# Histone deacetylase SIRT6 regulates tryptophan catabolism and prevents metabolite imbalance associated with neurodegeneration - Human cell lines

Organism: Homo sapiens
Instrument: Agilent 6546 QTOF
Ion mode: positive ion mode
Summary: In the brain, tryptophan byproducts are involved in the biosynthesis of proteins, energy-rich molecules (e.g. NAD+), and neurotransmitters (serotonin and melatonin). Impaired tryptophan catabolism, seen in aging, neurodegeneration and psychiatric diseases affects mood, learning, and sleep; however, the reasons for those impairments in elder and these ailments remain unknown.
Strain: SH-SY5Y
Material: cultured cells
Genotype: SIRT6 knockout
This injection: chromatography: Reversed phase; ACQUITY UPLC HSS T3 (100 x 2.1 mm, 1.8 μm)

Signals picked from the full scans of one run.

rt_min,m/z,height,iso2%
1.13,102.115,4.4e5,-
1.13,93.602,2.5e5,-
1.15,263.244,2.2e5,-
1.17,215.223,3.6e5,-
1.17,129.138,3.0e5,-
1.17,200.766,2.3e5,-
1.17,112.112,1.6e5,-
1.20,229.099,4.4e5,-
1.20,343.144,2.2e5,-
1.24,95.044,1.9e5,-
1.26,73.532,1.1e7,-
1.26,151.036,1.1e7,14
1.26,110.009,5.4e6,14
1.26,74.032,2.4e6,-
1.26,74.530,2.0e6,-
1.26,53.018,1.7e6,-
1.26,223.989,1.0e6,-
1.26,94.045,1.0e6,-
1.26,265.015,9.0e5,-
1.26,158.165,6.2e5,-
1.26,224.990,2.9e5,-
1.26,266.016,2.9e5,-
1.26,225.987,2.8e5,9
1.26,53.519,2.8e5,-
1.26,267.013,2.7e5,8
1.26,54.017,2.4e5,-
1.26,94.546,2.2e5,-
1.26,68.982,2.2e5,-
1.26,130.522,1.6e5,-
1.26,75.032,1.5e5,-
1.28,81.520,1.1e6,-
1.28,61.007,2.9e5,-
1.28,265.111,2.1e5,-
1.28,251.160,1.6e5,-
1.28,188.175,1.5e5,-
1.30,125.986,7.4e5,-
1.30,167.013,6.7e5,-
1.30,239.966,1.7e5,16
1.32,147.113,1.5e6,-
1.32,156.077,5.8e5,-
1.32,175.119,2.3e5,-
1.32,74.060,1.5e5,-
1.34,146.166,1.5e7,-
1.34,177.996,2.5e5,17
1.36,203.223,2.7e6,1
1.36,90.977,2.3e6,1
1.36,226.951,9.5e5,-
1.36,158.964,8.9e5,-
1.36,204.957,3.0e5,-
1.36,272.944,2.9e5,-
1.36,65.019,2.6e5,-
1.36,340.931,1.7e5,19
1.36,294.938,1.7e5,-
1.36,362.926,1.6e5,-
1.45,206.055,1.1e6,-
1.45,274.042,3.0e5,-
1.45,228.037,2.3e5,-
1.47,80.948,3.7e5,-
1.63,104.107,9.6e5,-
1.66,265.112,1.0e6,5
1.66,162.112,6.0e5,-
1.66,146.117,5.0e5,-
1.66,137.071,4.0e5,-
1.66,203.052,2.4e5,-
1.66,256.820,2.1e5,-
1.66,314.779,1.5e5,-
1.68,116.071,1.5e6,1
1.68,132.077,1.3e6,1
1.68,80.948,5.6e5,-
1.68,138.906,3.4e5,-
1.68,138.052,2.9e5,-
1.68,140.903,2.3e5,-
1.68,196.865,1.8e5,-
1.68,198.862,1.8e5,-
1.68,82.945,1.7e5,-
1.68,254.823,1.6e5,-
1.70,114.066,3.4e5,-
1.70,200.974,1.9e5,-
1.70,258.933,1.5e5,-
1.72,178.992,4.7e5,-
1.72,160.133,2.7e5,-
1.72,220.008,2.3e5,33
1.72,157.011,1.6e5,-
1.72,162.050,1.6e5,-
1.74,140.068,5.4e5,-
1.76,374.037,7.0e5,5
1.76,703.102,2.9e5,12
1.76,431.995,2.7e5,39
1.76,725.083,1.8e5,-
1.78,308.091,5.1e6,5
1.78,330.073,3.1e6,5
1.78,352.055,1.1e6,5
1.78,681.120,3.5e5,14
1.78,637.156,3.4e5,14
1.78,659.138,3.2e5,13
1.78,346.046,3.2e5,13
1.78,615.174,1.7e5,-
1.80,204.123,8.7e6,1
1.80,118.086,7.9e6,1
1.80,72.081,7.9e5,-
1.80,293.134,2.9e5,-
1.80,544.081,2.7e5,-
1.80,566.063,2.3e5,-
1.80,214.011,1.5e5,-
1.82,215.016,2.7e6,2
1.82,198.037,1.7e6,1
1.82,236.998,8.0e5,-
1.82,176.055,3.3e5,-
1.82,220.019,2.9e5,-
1.82,258.980,2.3e5,-
1.82,230.990,1.5e5,-
1.84,131.118,4.6e6,-
1.84,150.058,8.9e5,-
1.84,114.091,2.3e5,-
1.88,130.050,4.4e6,1
1.88,152.032,3.3e6,1
1.88,281.074,6.9e5,-
1.88,135.003,6.9e5,-
1.88,174.014,5.7e5,-
1.88,231.972,3.9e5,32
1.88,259.092,3.5e5,-
1.88,209.990,2.8e5,-
1.88,325.038,2.4e5,-
1.88,450.018,2.3e5,-
1.88,303.056,2.3e5,-
1.88,192.961,1.5e5,-
1.88,113.021,1.5e5,-
1.88,289.931,1.5e5,-
1.91,344.059,1.5e6,3
1.91,366.040,5.5e5,3
1.91,322.076,4.4e5,-
1.91,388.022,2.6e5,-
1.91,428.036,2.4e5,-
1.95,327.080,7.2e5,-
1.95,212.053,5.5e5,-
1.95,508.002,5.1e5,4
1.95,305.097,2.5e5,-
1.95,118.123,2.0e5,-
1.95,190.071,1.9e5,-
1.95,349.061,1.5e5,-
1.97,184.073,1.8e6,1
1.97,147.076,1.3e6,1
1.97,529.984,7.0e5,4
1.97,148.060,2.6e5,-
1.97,120.065,1.6e5,7
1.99,132.102,1.7e5,-
2.01,551.966,7.3e5,4
2.01,573.948,5.3e5,4
2.01,206.055,2.5e5,-
2.01,484.276,1.8e5,-
2.03,595.930,3.8e5,4
2.03,188.176,2.2e5,-
2.03,653.888,1.9e5,35
2.05,80.948,4.1e5,-
2.05,138.906,2.5e5,-
2.05,169.058,1.7e5,-
2.09,154.098,4.7e6,1
2.09,167.093,2.1e5,-
2.09,256.081,1.6e5,-
2.09,347.024,1.5e5,-
2.09,194.048,1.5e5,-
2.11,160.133,5.1e6,-
2.11,348.070,1.4e6,-
2.11,141.066,1.1e6,-
2.11,370.052,4.7e5,-
2.11,136.062,1.8e5,-
2.11,392.034,1.7e5,-
2.14,332.562,6.3e5,-
2.14,766.038,2.2e5,39
2.16,664.117,5.2e6,6
2.16,686.098,3.1e6,5
2.16,708.080,1.0e6,6
2.16,162.076,5.8e5,-
2.16,675.106,4.5e5,-
2.16,697.088,4.0e5,-
2.16,101.003,3.5e5,-
2.16,686.599,3.2e5,-
2.16,189.123,2.5e5,-
2.16,196.100,2.0e5,-
2.16,191.048,1.5e5,-
2.18,118.087,3.3e7,1
2.18,72.081,6.2e6,-
2.18,123.055,1.0e6,-
2.18,140.068,8.8e5,-
2.18,148.097,5.3e5,-
2.18,361.182,2.8e5,-
2.18,145.037,2.7e5,-
2.18,162.050,1.5e5,-
2.20,338.101,9.6e5,-
2.20,192.159,3.3e5,-
2.20,200.175,2.9e5,-
2.20,203.139,2.1e5,-
2.20,360.083,2.0e5,-
2.22,204.124,1.7e7,1
2.22,150.058,5.8e6,5
2.22,615.174,3.1e6,12
2.22,922.255,2.3e5,20
2.22,230.186,1.9e5,-
2.24,308.092,1.6e7,4
2.24,170.081,9.2e5,-
2.24,268.104,6.8e5,-
2.24,133.032,2.8e5,5
2.24,219.097,2.5e5,18
2.24,920.242,2.3e5,-
2.24,363.154,2.2e5,-
2.24,313.175,1.6e5,-
2.24,248.149,1.6e5,-
2.24,470.143,1.5e5,8
2.26,182.082,9.3e6,1
2.26,637.156,9.7e5,12
2.26,613.159,7.6e5,-
2.26,165.054,3.0e5,-
2.26,136.076,1.9e5,-
2.26,815.086,1.8e5,11
2.28,86.097,7.8e6,-
2.28,330.073,2.9e6,5
2.28,635.140,3.4e5,-
2.28,346.046,3.3e5,14
2.28,859.049,3.1e5,11
2.28,837.068,3.0e5,11
2.28,307.083,2.5e5,-
2.28,659.137,2.2e5,14
2.30,147.076,5.8e5,-
2.30,881.031,1.6e5,12
2.32,529.984,5.6e5,-
2.32,352.054,5.0e5,5
2.32,204.063,4.8e5,-
2.32,551.966,4.3e5,3
2.32,374.036,2.4e5,-
2.32,220.037,2.1e5,8
2.34,184.073,4.0e5,-
2.34,639.097,2.9e5,6
2.34,573.948,1.9e5,-
2.37,133.106,1.2e7,-
2.37,86.097,1.2e7,-
2.37,154.084,3.0e6,1
2.37,263.196,1.1e6,2
2.37,329.142,4.3e5,-
2.37,132.233,2.3e5,-
2.37,169.058,2.1e5,-
2.37,263.160,2.0e5,-
2.37,132.087,1.8e5,-
2.39,176.066,1.0e6,-
2.39,285.178,8.4e5,2
2.39,170.058,3.0e5,-
2.39,234.024,2.0e5,35
2.39,305.170,1.7e5,-
2.41,132.104,4.0e7,-
2.45,162.998,7.8e5,-
2.45,316.074,3.6e5,-
2.45,303.006,2.9e5,-
2.45,141.016,2.4e5,-
2.45,324.988,1.7e5,-
2.45,282.191,1.5e5,-
2.45,281.024,1.5e5,-
2.47,101.023,3.0e5,-
2.47,173.078,2.4e5,-
2.49,262.165,5.6e5,-
2.49,185.042,2.0e5,-
2.51,146.081,1.7e5,-
2.51,168.063,1.5e5,-
2.53,218.140,2.5e7,2
2.53,240.120,3.7e5,-
2.53,219.176,1.5e5,-
2.59,350.101,8.3e5,6
2.59,372.083,2.5e5,-
2.66,262.165,1.2e6,2
2.66,294.154,2.2e5,-
2.66,221.092,2.2e5,-
2.68,203.008,1.6e5,-
2.70,122.096,3.0e5,-
2.70,148.060,1.9e5,-
2.74,80.948,3.6e5,-
2.74,144.048,1.5e5,-
2.76,271.074,8.5e5,5
2.82,210.196,2.7e5,-
2.82,240.084,1.6e5,-
2.93,177.102,4.0e5,-
2.93,160.075,1.6e5,-
2.97,247.129,8.4e5,2
3.03,164.037,1.7e5,-
3.05,162.112,2.0e5,-
3.10,194.048,2.2e5,-
3.10,232.118,2.1e5,-
3.12,216.030,2.1e5,5
3.12,157.083,1.7e5,-
3.12,281.113,1.6e5,-
3.14,132.077,1.7e5,-
3.18,115.039,4.5e6,1
3.18,155.031,1.6e6,1
3.18,177.013,1.1e6,1
3.18,309.055,1.1e6,2
3.18,87.044,1.0e6,-
3.18,331.037,7.5e5,2
3.18,133.049,6.9e5,-
3.18,353.019,2.7e5,-
3.18,140.068,2.4e5,-
3.18,463.079,1.9e5,-
3.22,206.055,2.3e5,-
3.26,122.081,1.6e5,-
3.30,99.044,2.7e5,-
3.30,139.036,2.5e5,-
3.30,508.002,2.3e5,-
3.33,64.016,2.8e6,-
3.35,240.102,2.3e5,-
3.41,166.220,2.5e5,-
3.43,167.091,2.1e7,1
3.43,120.081,1.1e7,-
3.43,188.068,5.2e6,1
3.43,331.165,4.6e6,3
3.43,210.050,1.0e6,1
3.43,204.042,8.5e5,8
3.43,353.147,6.6e5,3
3.43,149.060,5.7e5,-
3.43,131.049,5.3e5,-
3.43,103.054,3.7e5,-
3.43,584.171,3.4e5,6
3.43,562.189,3.2e5,6
3.43,397.110,2.9e5,4
3.43,360.201,2.8e5,-
3.43,673.081,2.6e5,-
3.43,107.049,2.6e5,-
3.43,166.233,2.5e5,-
3.43,166.070,2.5e5,-
3.43,217.104,2.3e5,-
3.43,267.108,2.2e5,-
3.43,642.129,1.5e5,36
3.45,166.188,6.1e5,-
3.53,166.089,4.0e7,-
3.56,100.076,7.6e6,-
3.56,265.155,2.9e6,2
3.56,199.144,5.7e5,-
3.58,122.058,9.2e6,-
3.58,237.087,8.6e5,2
3.58,221.126,8.1e5,-
3.58,259.069,1.5e5,-
3.64,209.092,6.2e5,1
3.66,221.092,1.5e5,-
3.68,231.083,2.3e5,-
3.68,80.948,2.0e5,-
3.68,182.080,1.5e5,-
3.70,311.123,2.8e5,-
3.76,505.174,3.3e5,-
3.76,385.196,1.6e5,5
3.79,220.119,2.5e7,2
3.79,461.212,2.2e7,5
3.79,242.101,2.1e7,2
3.79,483.192,2.0e6,4
3.79,258.074,1.6e6,8
3.79,157.083,4.4e5,-
3.79,724.284,3.8e5,8
3.79,702.301,2.6e5,9
3.79,359.178,2.3e5,3
3.79,462.262,2.1e5,-
3.79,746.266,1.9e5,9
3.79,477.182,1.7e5,11
3.79,499.165,1.7e5,10
3.79,749.094,1.5e5,8
3.83,264.082,5.2e5,2
3.83,300.058,1.5e5,34
3.95,261.144,3.4e5,2
3.97,508.002,2.8e5,-
3.97,551.966,1.5e5,-
4.01,247.128,2.4e5,-
4.12,80.948,2.2e5,-
4.18,157.083,8.0e5,-
4.22,527.219,3.4e5,-
4.22,516.228,2.8e5,-
4.29,553.206,2.0e5,-
4.33,157.083,1.4e6,1
4.39,189.123,5.5e5,1
4.41,146.117,9.6e5,-
4.41,234.079,2.6e5,6
4.54,232.154,4.8e6,2
4.54,228.084,1.5e5,-
4.58,64.026,1.9e5,-
4.64,247.128,7.4e5,2
4.68,261.144,6.4e5,2
4.93,232.155,2.2e7,2
4.93,254.136,2.8e5,-
5.25,261.131,1.7e6,2
5.25,239.149,1.5e5,-
5.31,249.157,3.3e6,1
5.31,227.175,2.7e6,1
5.31,475.325,2.2e6,5
5.31,265.131,2.6e5,8
5.31,453.343,2.1e5,5
5.35,157.083,4.1e5,-
5.41,229.154,2.4e5,-
5.56,122.081,2.3e5,-
5.77,275.110,2.1e5,-
5.79,276.180,1.8e5,-
5.89,298.097,3.5e6,5
5.89,118.086,1.2e6,-
6.02,261.144,1.7e6,2
6.02,229.154,1.5e5,-
6.19,335.105,3.8e5,5
6.21,307.064,1.6e5,10
6.29,223.107,3.0e5,7
6.29,234.079,2.0e5,6
